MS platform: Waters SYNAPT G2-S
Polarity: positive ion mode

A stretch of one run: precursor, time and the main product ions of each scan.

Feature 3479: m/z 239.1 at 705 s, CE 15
211.1   465; 198.1   332; 197.1   287; 197.0   999; 195.0   647; 195.0   299; 193.0   692; 181.0   247; 179.0   271; 174.1   235; 167.1   433; 165.0   566; 153.0   340; 148.1   303; 128.1   279; 128.1   582; 121.0   235; 115.1   263; 110.0   259; 110.0   396; 109.1   222; 75.0   303

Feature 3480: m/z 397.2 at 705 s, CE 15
397.2   494; 339.2   89; 297.1   56; 255.1   140; 239.1   103; 238.1   88; 237.1   381; 221.1   121; 219.1   108; 213.1   125; 198.1   120; 197.1   263; 196.0   161; 195.0   665; 180.0   146; 179.0   999; 159.1   65; 137.0   86; 137.0   59; 121.0   166; 119.1   143; 119.0   358

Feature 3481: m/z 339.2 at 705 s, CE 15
321.3   416; 311.0   283; 275.1   455; 261.2   283; 259.2   316; 258.1   311; 256.1   999; 255.2   344; 255.1   827; 255.1   611; 230.6   383; 220.1   810; 219.1   300; 195.2   727; 195.1   772; 191.0   394; 179.1   316; 179.0   572; 174.1   366; 165.1   705; 111.1   405; 90.1   892

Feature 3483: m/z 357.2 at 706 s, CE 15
354.0   89; 268.3   175; 255.1   143; 255.1   125; 238.1   79; 237.1   89; 221.1   104; 199.2   78; 197.1   189; 195.0   460; 193.1   129; 180.1   309; 179.0   999; 159.1   81; 137.0   178; 121.0   184; 119.1   84; 119.0   255; 115.1   80; 95.0   92; 91.1   91; 82.4   80

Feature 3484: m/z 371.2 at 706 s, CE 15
339.2   63; 297.1   29; 255.1   122; 239.1   72; 237.1   198; 221.1   114; 219.1   80; 213.1   57; 197.1   191; 195.0   595; 193.1   49; 180.0   27; 179.0   999; 159.1   20; 137.0   108; 135.1   27; 121.0   123; 119.1   78; 119.0   277; 105.0   25; 91.1   26; 75.0   70

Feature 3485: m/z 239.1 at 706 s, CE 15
199.0   323; 198.0   425; 195.8   168; 195.0   999; 184.0   344; 181.0   266; 180.1   311; 180.0   262; 179.0   597; 179.0   609; 165.0   200; 149.1   241; 145.1   209; 136.0   209; 135.1   335; 135.0   233; 123.1   266; 121.1   217; 119.0   233; 109.1   172; 107.1   233; 95.1   233

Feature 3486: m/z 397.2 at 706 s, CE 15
397.2   332; 339.2   80; 255.1   140; 239.1   92; 237.1   194; 221.1   94; 219.1   86; 213.1   62; 197.1   169; 197.1   49; 196.0   45; 195.0   473; 181.0   72; 180.1   54; 180.0   161; 179.0   999; 137.0   143; 121.0   207; 119.1   104; 119.0   268; 91.1   54; 75.0   78

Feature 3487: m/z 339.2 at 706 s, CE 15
298.1   221; 261.3   332; 256.1   241; 255.1   999; 245.9   184; 242.1   184; 236.0   198; 221.1   208; 218.0   389; 212.1   191; 200.5   225; 195.1   228; 193.1   285; 181.0   419; 179.0   392; 172.3   161; 115.1   178; 109.7   194; 97.0   168; 91.1   188; 89.0   201; 61.0   276

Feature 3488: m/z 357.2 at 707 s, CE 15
268.3   108; 255.1   95; 237.1   74; 219.1   157; 213.1   60; 197.1   176; 196.0   126; 195.0   486; 193.1   131; 184.2   61; 181.0   177; 181.0   82; 180.0   319; 179.0   999; 153.0   84; 137.0   96; 135.1   96; 121.0   95; 120.0   84; 119.1   88; 119.0   376; 75.0   73

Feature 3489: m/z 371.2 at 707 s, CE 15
339.2   62; 297.1   31; 255.1   152; 239.1   54; 237.1   202; 221.1   142; 219.1   112; 213.1   61; 197.1   226; 195.0   525; 193.1   30; 179.0   999; 159.1   27; 153.0   29; 137.0   139; 135.1   26; 121.0   174; 119.1   88; 119.0   277; 105.0   28; 91.1   61; 75.0   47

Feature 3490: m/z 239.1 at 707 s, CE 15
225.9   415; 198.1   389; 197.1   369; 197.0   999; 197.0   413; 193.0   342; 181.1   477; 180.0   618; 179.0   540; 179.0   550; 160.1   369; 153.0   290; 145.1   348; 137.8   400; 136.0   431; 123.0   348; 119.1   384; 119.0   426; 104.0   348; 93.1   503; 76.0   342; 67.1   488

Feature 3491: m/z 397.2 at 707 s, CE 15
397.2   486; 339.2   61; 255.1   126; 238.1   65; 237.1   209; 221.1   90; 219.1   172; 198.1   51; 197.1   292; 195.0   497; 193.1   55; 180.1   64; 180.0   166; 179.0   999; 159.1   59; 137.0   125; 135.1   50; 121.0   168; 119.1   61; 119.0   410; 105.0   63; 75.0   51

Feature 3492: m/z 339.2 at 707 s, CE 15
339.2   309; 301.2   277; 295.2   223; 294.7   209; 281.1   218; 264.1   372; 261.2   263; 256.1   413; 255.1   867; 213.1   236; 208.8   354; 200.1   331; 197.1   213; 194.1   209; 180.1   354; 179.1   999; 163.0   209; 135.1   345; 123.8   254; 121.1   304; 111.1   472; 99.1   645

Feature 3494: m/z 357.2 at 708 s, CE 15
296.1   46; 255.1   139; 237.1   52; 219.1   147; 198.1   49; 197.1   198; 196.0   146; 195.1   55; 195.0   280; 181.1   57; 181.0   81; 180.0   150; 179.0   999; 137.0   52; 136.1   46; 135.1   52; 121.0   99; 120.0   46; 119.0   392; 115.1   51; 89.7   47; 75.0   115

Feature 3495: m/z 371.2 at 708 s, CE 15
357.2   27; 339.2   66; 297.1   32; 255.1   176; 239.1   60; 237.1   241; 221.1   132; 219.1   140; 213.1   31; 197.1   263; 195.0   562; 193.1   31; 180.0   29; 179.0   999; 159.1   33; 137.0   142; 135.0   30; 121.0   160; 119.1   87; 119.0   339; 91.1   45; 75.0   55

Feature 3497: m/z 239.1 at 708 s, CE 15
232.0   151; 213.1   404; 213.1   307; 211.1   187; 197.0   999; 195.0   199; 183.1   182; 180.1   238; 180.0   169; 179.1   251; 179.0   230; 165.1   177; 161.1   202; 157.1   207; 156.1   161; 147.1   243; 139.0   189; 137.0   166; 135.1   231; 135.0   241; 121.0   148; 77.0   220

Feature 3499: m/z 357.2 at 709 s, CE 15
325.2   58; 256.1   49; 255.1   90; 237.1   166; 222.1   43; 219.1   92; 199.1   44; 199.0   51; 197.1   117; 196.0   64; 195.0   480; 180.0   166; 179.0   999; 153.0   41; 137.0   72; 135.1   41; 121.0   141; 119.1   59; 119.0   257; 101.1   46; 76.0   48; 75.0   44

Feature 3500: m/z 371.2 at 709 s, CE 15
357.2   26; 339.2   69; 297.1   33; 295.1   22; 255.1   143; 239.1   67; 237.1   191; 221.1   153; 219.1   100; 213.1   36; 197.1   251; 195.0   566; 193.1   31; 179.0   999; 137.0   106; 135.1   30; 121.0   166; 119.1   97; 119.0   294; 105.0   27; 91.1   38; 75.0   86

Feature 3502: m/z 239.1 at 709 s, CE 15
214.1   114; 213.2   116; 211.1   147; 211.1   152; 207.0   124; 198.1   135; 198.0   175; 197.0   999; 195.0   294; 191.0   111; 184.0   121; 179.0   171; 177.0   180; 163.8   206; 136.9   142; 136.0   154; 135.0   208; 135.0   263; 119.0   114; 117.0   128; 93.1   157; 91.1   119

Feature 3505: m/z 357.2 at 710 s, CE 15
345.2   84; 280.9   51; 255.1   50; 236.3   50; 197.1   63; 197.1   67; 196.0   127; 195.1   77; 195.0   581; 181.0   106; 180.0   262; 179.0   999; 159.1   55; 145.1   78; 140.1   52; 138.6   51; 137.0   156; 121.0   77; 119.0   322; 93.0   62; 84.3   54; 75.0   62

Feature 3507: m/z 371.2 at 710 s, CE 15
357.2   22; 339.2   65; 255.1   99; 239.1   62; 237.1   174; 221.1   110; 219.1   95; 213.1   44; 197.1   189; 195.1   22; 195.0   430; 193.1   43; 179.0   999; 137.1   21; 137.0   103; 135.1   23; 121.0   133; 119.1   70; 119.0   231; 105.0   24; 91.1   28; 75.0   48

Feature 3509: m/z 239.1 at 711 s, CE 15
213.1   584; 198.0   432; 197.1   589; 197.0   999; 196.0   320; 195.0   528; 193.0   842; 184.9   340; 184.1   284; 180.1   492; 179.0   451; 165.1   607; 156.0   558; 153.1   300; 141.1   873; 119.0   751; 117.0   472; 115.1   289; 110.1   320; 107.0   487; 107.0   386; 98.1   279

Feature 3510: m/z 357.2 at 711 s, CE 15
268.3   64; 255.1   80; 255.1   95; 237.1   88; 221.1   66; 219.1   59; 213.1   103; 200.2   61; 197.1   112; 196.0   103; 195.0   140; 195.0   277; 193.1   74; 181.0   111; 180.1   263; 179.0   999; 137.0   175; 135.1   94; 121.0   73; 119.1   125; 119.0   501; 75.0   53

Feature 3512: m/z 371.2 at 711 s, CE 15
339.2   101; 297.1   52; 255.1   142; 239.1   94; 237.1   230; 221.1   87; 219.1   140; 213.1   43; 209.1   30; 197.1   260; 195.0   555; 179.0   999; 137.1   32; 137.0   153; 135.1   34; 135.0   18; 121.0   231; 119.1   57; 119.0   323; 105.0   28; 91.1   20; 75.0   69

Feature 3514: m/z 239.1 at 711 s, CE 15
225.2   224; 223.1   258; 213.1   233; 211.1   216; 209.2   166; 207.1   166; 197.0   999; 195.0   470; 193.0   185; 180.1   163; 179.1   174; 179.0   244; 179.0   443; 151.1   163; 135.1   471; 135.1   208; 135.0   861; 135.0   208; 121.0   230; 119.0   257; 114.0   208; 89.0   185

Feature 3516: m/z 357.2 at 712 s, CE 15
326.2   62; 255.1   311; 237.1   84; 221.1   105; 220.1   77; 219.1   152; 212.3   55; 198.1   63; 197.1   76; 196.0   154; 195.0   385; 193.1   72; 181.0   127; 180.0   268; 179.0   999; 137.1   63; 137.0   94; 133.8   77; 121.0   114; 119.0   325; 110.6   122; 80.3   59

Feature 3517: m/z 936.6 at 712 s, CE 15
936.6   999; 921.6   13; 920.6   66; 919.6   30; 919.6   73; 815.5   20; 374.2   17; 373.3   19; 373.2   34; 295.2   12; 269.2   17; 251.2   18; 226.1   16; 225.1   93; 177.1   16; 147.1   62; 133.1   25; 131.1   13; 121.1   18; 105.1   82; 89.1   46; 87.0   11

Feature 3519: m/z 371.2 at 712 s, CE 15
357.2   35; 339.2   80; 297.1   22; 255.1   146; 239.1   22; 239.1   58; 237.1   214; 221.1   126; 219.1   136; 213.1   65; 197.1   211; 195.0   518; 180.1   21; 179.0   999; 137.0   126; 135.1   34; 121.0   177; 119.1   76; 119.0   366; 105.0   21; 91.1   30; 75.0   63

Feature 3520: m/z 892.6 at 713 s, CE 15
892.6   999; 877.6   17; 876.6   88; 875.6   107; 875.6   40; 771.5   19; 374.2   15; 373.2   35; 327.2   15; 251.2   17; 226.2   19; 225.1   105; 177.1   11; 149.1   30; 148.1   10; 147.1   56; 133.1   39; 131.1   14; 121.1   22; 105.1   75; 89.1   52; 87.1   18

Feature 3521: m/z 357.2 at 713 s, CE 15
255.1   110; 237.1   97; 237.1   65; 221.1   72; 220.1   105; 219.1   73; 217.2   64; 198.1   81; 197.1   109; 197.0   62; 196.0   186; 195.0   487; 193.1   72; 181.1   98; 180.1   385; 179.0   999; 159.1   71; 138.0   81; 137.0   131; 119.0   306; 115.1   74; 75.0   108

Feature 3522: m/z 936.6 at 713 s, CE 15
936.6   999; 921.6   22; 920.6   82; 919.6   106; 815.5   14; 374.3   14; 373.2   52; 329.2   11; 327.2   10; 269.2   14; 251.2   13; 249.2   12; 225.1   80; 177.1   17; 149.1   14; 147.1   49; 133.1   36; 131.1   23; 121.1   20; 105.1   81; 89.1   36; 87.1   20

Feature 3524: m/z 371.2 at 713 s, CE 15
357.2   32; 339.2   69; 255.1   151; 239.1   77; 237.1   167; 221.1   106; 219.1   81; 213.1   74; 209.1   22; 197.1   235; 195.0   499; 193.1   24; 179.0   999; 159.1   24; 137.0   101; 135.0   38; 121.0   148; 119.1   73; 119.0   312; 105.0   46; 91.1   28; 75.0   71

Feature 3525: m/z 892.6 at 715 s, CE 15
892.6   999; 877.6   29; 876.6   82; 875.6   126; 772.5   19; 771.5   26; 373.2   48; 269.2   11; 251.2   17; 226.1   10; 225.1   123; 223.1   10; 177.1   21; 149.1   15; 147.1   32; 133.1   49; 131.1   16; 121.1   10; 106.1   11; 105.1   101; 89.1   46; 87.1   20

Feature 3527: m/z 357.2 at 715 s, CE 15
325.2   151; 286.5   117; 239.0   114; 219.1   110; 215.1   123; 197.1   316; 196.0   158; 195.0   803; 188.3   111; 181.0   193; 180.1   165; 180.0   180; 179.0   999; 168.9   169; 158.5   158; 138.0   202; 137.0   167; 121.0   368; 119.9   126; 119.1   167; 119.0   548; 113.0   127

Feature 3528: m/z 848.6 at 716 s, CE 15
848.7   23; 848.6   999; 833.6   26; 832.6   80; 831.6   164; 728.5   19; 727.5   18; 374.3   13; 373.2   72; 269.2   13; 251.2   18; 226.2   32; 225.1   141; 223.1   14; 177.1   17; 147.1   38; 133.1   56; 131.1   16; 121.1   26; 106.1   14; 105.1   105; 89.1   48

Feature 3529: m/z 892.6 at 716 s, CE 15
892.6   999; 877.6   16; 876.6   61; 875.6   126; 848.6   13; 771.5   12; 771.5   14; 374.3   12; 373.2   51; 269.2   20; 251.2   16; 226.1   14; 225.1   118; 177.1   20; 149.1   12; 147.1   26; 133.1   49; 131.1   18; 121.1   23; 105.1   109; 89.1   49; 87.1   19

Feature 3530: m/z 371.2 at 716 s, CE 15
357.2   32; 339.2   65; 297.1   41; 267.0   30; 255.1   134; 239.1   71; 237.1   206; 221.1   155; 219.1   108; 213.1   52; 197.1   271; 195.0   528; 193.1   37; 179.0   999; 159.1   27; 137.0   123; 135.1   27; 121.0   169; 119.1   95; 119.0   354; 91.1   29; 75.0   58

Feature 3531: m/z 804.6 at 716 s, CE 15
804.6   999; 789.5   22; 788.5   154; 787.5   229; 684.5   20; 683.5   56; 373.2   78; 327.2   17; 295.2   18; 269.2   27; 251.2   25; 226.1   36; 225.1   172; 177.1   34; 147.1   70; 133.1   72; 131.1   33; 121.1   36; 106.1   28; 105.1   241; 89.1   67; 87.1   22

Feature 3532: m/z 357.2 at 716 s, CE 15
255.1   258; 219.1   146; 213.1   106; 198.1   98; 197.1   77; 196.0   87; 195.0   131; 195.0   230; 185.1   76; 180.1   334; 180.0   195; 179.0   999; 149.1   74; 145.1   89; 138.0   96; 137.0   221; 123.0   75; 121.0   87; 120.0   98; 119.0   490; 117.0   70; 75.0   150

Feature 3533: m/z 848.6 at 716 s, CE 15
848.7   18; 848.6   999; 833.6   25; 832.6   88; 831.6   169; 728.5   31; 727.5   43; 374.3   19; 373.2   59; 327.2   13; 269.2   16; 251.2   22; 226.1   24; 225.1   121; 177.1   17; 147.1   42; 133.1   41; 131.1   14; 121.1   16; 105.1   133; 89.1   53; 87.1   12

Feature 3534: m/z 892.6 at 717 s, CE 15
892.6   999; 877.6   20; 876.6   80; 875.6   161; 848.6   19; 773.5   13; 771.5   39; 373.2   71; 329.2   18; 327.2   23; 311.2   14; 269.2   16; 251.2   22; 226.2   25; 225.1   124; 151.1   11; 147.1   21; 133.1   39; 121.1   22; 105.1   124; 89.1   40; 87.1   20

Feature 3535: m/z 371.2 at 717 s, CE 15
357.2   42; 339.2   59; 295.1   36; 255.1   198; 239.1   64; 237.1   220; 221.1   98; 219.1   120; 213.1   74; 197.1   282; 195.0   577; 193.1   36; 179.0   999; 159.1   37; 145.1   32; 137.0   123; 121.0   165; 119.1   81; 119.0   309; 105.0   26; 91.1   30; 75.0   85

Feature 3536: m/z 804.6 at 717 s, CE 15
804.6   999; 789.5   29; 788.5   121; 787.5   190; 684.5   25; 683.5   59; 374.2   21; 373.2   64; 313.2   14; 269.2   35; 251.2   29; 226.1   42; 225.1   148; 223.1   17; 177.1   15; 147.1   34; 133.1   55; 121.1   22; 106.1   15; 105.1   194; 89.1   58; 87.1   27

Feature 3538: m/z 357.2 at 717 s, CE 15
325.2   104; 269.0   62; 255.1   161; 239.1   72; 238.1   71; 237.1   62; 219.1   70; 197.1   103; 196.0   76; 195.0   886; 193.1   64; 181.0   111; 180.0   373; 179.0   999; 159.1   81; 137.0   132; 121.0   156; 119.0   492; 116.1   76; 115.1   75; 75.0   110; 63.0   63

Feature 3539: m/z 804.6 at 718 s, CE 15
804.6   999; 789.5   33; 788.5   125; 787.5   219; 684.5   16; 683.5   77; 374.2   14; 373.2   40; 327.2   19; 269.2   33; 251.2   23; 226.1   24; 225.1   166; 177.1   15; 147.1   40; 133.1   75; 131.1   24; 121.1   41; 105.1   140; 103.1   16; 89.1   55; 87.1   16

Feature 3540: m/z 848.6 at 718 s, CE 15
848.7   25; 848.6   999; 832.6   93; 831.6   66; 831.6   180; 728.5   17; 727.5   29; 374.2   17; 373.2   51; 327.2   14; 269.2   34; 251.2   26; 249.1   12; 226.1   11; 225.1   126; 177.1   34; 147.1   36; 133.1   61; 106.1   19; 105.1   165; 89.1   75; 87.0   22

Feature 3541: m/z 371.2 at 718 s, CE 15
357.2   33; 339.2   70; 297.1   36; 255.1   145; 239.1   70; 237.1   225; 221.1   166; 219.1   108; 213.1   50; 197.1   246; 195.0   586; 193.1   33; 179.0   999; 159.1   43; 137.1   32; 137.0   125; 135.1   27; 121.0   178; 119.1   85; 119.0   336; 91.1   47; 75.0   72

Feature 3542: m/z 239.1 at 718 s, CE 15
213.1   363; 213.1   528; 199.1   382; 198.0   706; 197.0   999; 193.0   560; 179.0   788; 179.0   354; 173.1   376; 173.1   488; 171.1   376; 141.0   719; 137.1   416; 135.0   363; 120.0   474; 119.0   482; 119.0   517; 116.1   462; 97.1   389; 95.1   518; 95.1   413; 91.1   416

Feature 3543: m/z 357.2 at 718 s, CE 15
325.2   69; 293.8   48; 255.2   53; 255.1   196; 255.1   64; 219.1   70; 213.1   52; 199.1   50; 198.1   68; 197.1   101; 197.0   78; 196.0   65; 195.0   620; 181.0   150; 180.1   141; 180.0   64; 179.0   999; 137.0   164; 121.0   132; 119.0   300; 101.0   64; 75.0   80

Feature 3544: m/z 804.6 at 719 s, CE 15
804.6   999; 789.5   27; 788.5   139; 787.5   229; 684.5   35; 683.5   66; 374.2   17; 373.2   103; 295.2   23; 269.2   58; 226.1   26; 225.1   173; 223.1   17; 177.1   16; 147.1   24; 133.1   81; 131.1   24; 121.1   22; 106.1   26; 105.1   159; 89.1   51; 87.1   19

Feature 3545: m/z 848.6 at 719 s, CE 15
848.7   16; 848.7   33; 848.6   999; 834.6   16; 833.6   22; 832.6   100; 831.6   167; 727.5   35; 374.2   19; 373.3   60; 373.2   23; 251.2   20; 226.1   19; 225.1   143; 221.2   17; 177.1   22; 149.1   21; 147.1   26; 133.1   39; 105.1   191; 89.1   80; 87.1   26

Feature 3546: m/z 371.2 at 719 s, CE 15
339.2   57; 297.1   56; 255.1   197; 239.1   83; 237.1   231; 221.1   105; 219.1   142; 213.1   55; 197.1   307; 195.0   598; 193.1   40; 179.0   999; 159.1   35; 137.0   125; 135.1   54; 135.0   47; 121.0   187; 119.1   110; 119.0   341; 105.0   29; 91.1   78; 75.0   48

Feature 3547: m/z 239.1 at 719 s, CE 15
210.1   660; 200.2   508; 198.0   275; 197.0   999; 197.0   758; 195.0   508; 193.0   368; 193.0   325; 192.0   339; 191.2   315; 191.0   286; 181.1   380; 179.0   637; 153.0   257; 151.0   380; 131.1   280; 124.1   421; 120.0   415; 119.0   938; 115.0   386; 109.1   286; 95.6   561

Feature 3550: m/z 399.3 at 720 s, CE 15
399.2   181; 299.2   400; 255.1   134; 239.1   101; 237.1   286; 219.1   98; 199.1   580; 198.1   98; 197.1   291; 196.0   153; 195.0   385; 193.1   107; 180.1   324; 179.0   999; 143.0   212; 121.0   136; 120.0   106; 119.1   190; 119.0   392; 101.1   125; 99.0   257; 83.1   186

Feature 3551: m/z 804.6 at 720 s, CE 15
804.6   999; 789.5   24; 788.5   145; 787.5   156; 684.5   20; 683.5   40; 374.3   23; 373.2   55; 269.2   41; 251.2   42; 226.1   61; 225.1   158; 221.2   16; 177.1   17; 147.1   49; 133.1   50; 131.1   26; 121.1   40; 106.1   27; 105.1   176; 89.1   43; 87.1   47

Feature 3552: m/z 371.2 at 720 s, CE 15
357.2   27; 339.2   69; 267.0   43; 255.1   101; 239.1   77; 237.1   202; 235.1   43; 221.1   196; 219.1   118; 213.1   40; 213.1   28; 197.1   271; 195.0   540; 193.1   30; 179.0   999; 137.0   118; 135.1   28; 121.0   136; 119.1   136; 119.0   347; 105.0   41; 75.0   43

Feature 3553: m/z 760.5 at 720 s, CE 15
760.5   999; 760.5   35; 744.5   61; 744.5   56; 743.5   348; 640.4   45; 639.4   50; 639.4   41; 596.4   44; 544.3   30; 373.2   154; 226.1   36; 225.1   172; 225.1   98; 147.1   41; 133.1   33; 133.1   34; 131.1   32; 121.1   75; 105.1   340; 91.1   53; 89.1   73

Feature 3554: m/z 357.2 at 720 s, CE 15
340.4   134; 338.3   155; 271.0   115; 255.2   126; 255.1   171; 238.1   112; 237.1   132; 198.1   121; 195.0   372; 180.0   230; 179.0   999; 167.0   149; 166.1   161; 159.1   173; 149.1   141; 143.0   135; 138.0   164; 119.1   284; 119.0   540; 105.0   328; 101.1   114; 78.0   134

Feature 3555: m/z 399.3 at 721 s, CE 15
399.3   150; 312.3   81; 311.3   68; 299.2   944; 283.3   141; 237.1   75; 200.1   74; 199.1   999; 197.1   146; 196.0   76; 195.0   263; 180.0   174; 179.0   437; 143.0   72; 138.0   75; 137.0   170; 121.0   61; 120.0   79; 119.0   246; 101.1   249; 99.0   534; 83.1   330

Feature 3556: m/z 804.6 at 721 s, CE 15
804.6   999; 788.5   90; 787.5   261; 787.5   121; 684.5   28; 683.5   28; 683.5   83; 655.4   31; 593.4   24; 378.1   20; 374.3   26; 373.2   51; 251.2   36; 225.1   181; 147.1   20; 135.1   29; 133.1   65; 131.1   23; 121.1   35; 105.1   132; 89.1   116; 77.1   24

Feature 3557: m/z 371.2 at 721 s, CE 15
339.2   46; 296.7   39; 255.1   52; 255.1   117; 237.1   251; 221.1   114; 219.1   125; 213.1   46; 209.1   46; 197.1   287; 195.0   631; 193.1   75; 179.0   999; 137.1   41; 137.0   130; 135.1   43; 121.0   128; 119.1   49; 119.1   41; 119.0   411; 105.0   50; 75.0   76

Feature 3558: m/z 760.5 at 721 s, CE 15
760.6   35; 760.5   999; 745.5   44; 744.5   36; 743.5   150; 645.7   35; 640.4   74; 639.4   91; 531.3   35; 439.1   37; 373.3   80; 251.2   93; 230.5   43; 226.1   34; 225.1   120; 147.1   61; 133.1   79; 133.1   75; 121.1   51; 105.1   142; 89.1   116; 87.1   35

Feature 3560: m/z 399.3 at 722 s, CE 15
399.3   176; 382.3   52; 311.3   242; 300.2   125; 299.2   999; 255.1   112; 251.1   53; 243.1   62; 221.1   52; 200.1   116; 199.1   895; 195.0   130; 180.0   115; 179.0   259; 143.0   294; 125.0   90; 119.0   103; 101.1   123; 101.1   181; 99.0   663; 76.7   54; 68.3   62
